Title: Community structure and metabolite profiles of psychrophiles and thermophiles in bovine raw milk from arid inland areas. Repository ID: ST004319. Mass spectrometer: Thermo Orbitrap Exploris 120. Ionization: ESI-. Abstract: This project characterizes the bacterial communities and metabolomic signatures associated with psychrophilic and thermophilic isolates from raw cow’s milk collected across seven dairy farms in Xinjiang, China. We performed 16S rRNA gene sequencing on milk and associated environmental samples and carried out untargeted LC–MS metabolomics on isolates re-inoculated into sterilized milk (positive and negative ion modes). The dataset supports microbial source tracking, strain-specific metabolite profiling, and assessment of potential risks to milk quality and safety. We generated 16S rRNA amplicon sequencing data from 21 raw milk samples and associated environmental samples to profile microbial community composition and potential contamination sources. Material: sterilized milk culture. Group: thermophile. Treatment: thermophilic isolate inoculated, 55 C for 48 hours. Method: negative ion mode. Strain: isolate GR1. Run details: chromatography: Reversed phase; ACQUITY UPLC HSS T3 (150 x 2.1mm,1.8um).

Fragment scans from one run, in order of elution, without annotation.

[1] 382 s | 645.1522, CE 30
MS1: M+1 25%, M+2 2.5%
mass: [627.5188, 399.0817, 419.0895, 479.1089, 439.0958, 359.0698, 379.0756, 512.1711, 513.1688, 339.0627]
I: [999, 982, 700, 587, 532, 468, 424, 362, 358, 305]

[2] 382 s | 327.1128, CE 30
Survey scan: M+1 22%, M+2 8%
mass: [50.1710, 246.0521, 239.5322, 72.7329, 75.9088, 146.1645, 229.6481]
I: [999, 977, 871, 866, 844, 775, 775]

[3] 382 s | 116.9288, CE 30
mass: [116.9289, 99.9261]
I: [999, 19]

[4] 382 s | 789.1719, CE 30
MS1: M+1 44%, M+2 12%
mass: [283.2649, 583.1157, 563.1074, 116.9292, 152.9964, 523.0989, 503.0931, 281.2504, 103.0405, 379.0382]
I: [999, 845, 605, 557, 553, 517, 509, 506, 473, 438]

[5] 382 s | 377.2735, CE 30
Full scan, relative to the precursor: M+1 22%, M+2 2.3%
mass: [51.3081, 354.2382, 253.0343, 135.5094, 136.7603, 59.7088, 52.1963, 81.4209, 61.5404]
I: [999, 955, 940, 909, 868, 825, 756, 739, 735]

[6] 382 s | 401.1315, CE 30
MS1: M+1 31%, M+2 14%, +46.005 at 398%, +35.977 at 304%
mass: [269.0345, 270.0354, 251.0234]
I: [999, 75, 58]

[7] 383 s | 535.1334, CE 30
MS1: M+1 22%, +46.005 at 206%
mass: [123.3543, 333.4302]
I: [999, 789]

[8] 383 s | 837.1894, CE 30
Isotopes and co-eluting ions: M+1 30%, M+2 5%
mass: [611.1279, 531.1034, 511.0960, 491.0888, 471.0829, 631.1351, 551.1089, 451.0759, 571.1166, 591.1202]
I: [999, 957, 935, 921, 807, 777, 723, 644, 515, 433]

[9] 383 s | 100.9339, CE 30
mass: [100.9340, 73.0296]
I: [999, 10]

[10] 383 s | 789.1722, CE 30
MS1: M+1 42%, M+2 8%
mass: [116.9285, 281.2496, 503.0927, 583.1221, 584.1197, 563.1121, 283.2646, 103.0405, 357.0345, 419.0470]
I: [999, 880, 664, 555, 509, 497, 438, 399, 367, 341]

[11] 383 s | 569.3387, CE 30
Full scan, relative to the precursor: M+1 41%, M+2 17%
mass: [391.2352, 392.2381]
I: [999, 143]

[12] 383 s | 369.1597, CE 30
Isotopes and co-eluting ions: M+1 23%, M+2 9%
mass: [168.9900, 323.3355, 323.1564, 75.0090, 209.0665, 69.9144, 80.0582, 232.8942]
I: [999, 740, 608, 451, 403, 271, 242, 242]

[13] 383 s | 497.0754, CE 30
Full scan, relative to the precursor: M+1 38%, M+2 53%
mass: [461.0998, 224.0454, 145.8872, 148.9566, 69.0124]
I: [999, 120, 117, 105, 101]

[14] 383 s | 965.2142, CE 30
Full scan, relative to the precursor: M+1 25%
mass: [599.1106, 579.1033, 619.1160, 719.1484, 639.1256, 739.1603, 559.0927, 539.0905, 659.1291, 679.1406]
I: [999, 693, 615, 590, 578, 487, 443, 393, 286, 276]

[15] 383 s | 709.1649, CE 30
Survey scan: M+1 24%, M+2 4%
mass: [463.0963, 443.0897, 424.3567, 523.1146, 423.0812, 483.1004, 403.0775, 663.5106, 383.0710, 406.3468]
I: [999, 850, 758, 722, 653, 561, 560, 553, 466, 344]

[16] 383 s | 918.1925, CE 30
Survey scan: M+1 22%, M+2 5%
mass: [116.9289, 572.7446, 382.1594, 430.6562, 152.9712]
I: [999, 162, 148, 144, 137]

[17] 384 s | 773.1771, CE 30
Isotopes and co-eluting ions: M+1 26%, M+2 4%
mass: [281.2493, 487.0965, 507.1028, 567.1213, 467.0890, 283.2655, 587.1261, 447.0829, 527.1092, 407.0697]
I: [999, 438, 431, 391, 324, 323, 302, 295, 280, 181]

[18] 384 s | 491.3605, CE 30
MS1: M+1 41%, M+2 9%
mass: [433.2646, 434.2677, 423.2213]
I: [999, 122, 43]

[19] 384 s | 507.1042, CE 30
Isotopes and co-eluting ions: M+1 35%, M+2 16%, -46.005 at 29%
mass: [461.0992, 462.0995, 329.0000]
I: [999, 130, 50]

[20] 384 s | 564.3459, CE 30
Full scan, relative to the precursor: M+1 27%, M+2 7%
mass: [564.3457, 255.2318, 100.9611, 539.0770, 178.9360]
I: [999, 56, 36, 29, 27]

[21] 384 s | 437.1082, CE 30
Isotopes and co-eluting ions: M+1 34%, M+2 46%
mass: [269.0346, 152.9960, 391.2367, 270.0371, 78.9592, 419.2660, 401.1329]
I: [999, 247, 111, 68, 61, 53, 51]

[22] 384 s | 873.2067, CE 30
mass: [100.9341, 812.6733, 813.6616, 116.9291, 281.2504, 168.0435, 587.1290, 705.4998, 567.1198, 647.1454]
I: [999, 600, 480, 462, 361, 360, 336, 305, 287, 264]

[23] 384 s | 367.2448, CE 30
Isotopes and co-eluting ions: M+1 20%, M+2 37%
mass: [254.0143, 178.1741]
I: [999, 966]

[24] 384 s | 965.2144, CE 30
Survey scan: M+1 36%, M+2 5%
mass: [720.1477, 599.1064, 579.1014, 580.1061, 539.0911, 619.1182, 560.1044, 639.1223, 719.1437, 600.1083]
I: [999, 951, 932, 931, 913, 843, 814, 771, 766, 745]

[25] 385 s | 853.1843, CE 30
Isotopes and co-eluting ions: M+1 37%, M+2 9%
mass: [303.2339, 627.1278, 283.2644, 547.0949, 423.0438, 103.0406, 647.1272, 628.1264, 567.1049, 527.0898]
I: [999, 418, 392, 298, 289, 287, 287, 279, 250, 245]

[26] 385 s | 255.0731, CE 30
mass: [120.8792, 192.9073]
I: [999, 905]

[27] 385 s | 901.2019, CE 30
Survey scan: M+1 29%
mass: [555.1027, 675.1404, 575.1093, 535.0951, 515.0892, 655.1360, 595.1157, 495.0822, 475.0769, 615.1210]
I: [999, 940, 923, 844, 843, 788, 758, 683, 486, 471]

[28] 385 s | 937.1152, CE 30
mass: [100.9339, 144.9245, 671.1443, 691.1498, 651.1395, 191.8957, 736.5621, 611.1191, 186.2289, 247.1907]
I: [999, 250, 93, 88, 80, 79, 78, 78, 68, 61]

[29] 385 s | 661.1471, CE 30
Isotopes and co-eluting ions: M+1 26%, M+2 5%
mass: [511.1651, 512.1713, 241.2188, 255.2327, 232.9825, 269.2508, 185.1660, 483.0037, 345.6955]
I: [999, 433, 432, 256, 223, 215, 201, 199, 195]

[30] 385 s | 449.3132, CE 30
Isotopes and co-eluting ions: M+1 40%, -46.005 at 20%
mass: [271.0331, 269.0354, 270.0366, 386.8728, 339.8341, 438.2532, 257.1099, 237.2863, 423.2201, 149.0051]
I: [999, 593, 310, 221, 206, 192, 191, 187, 184, 160]
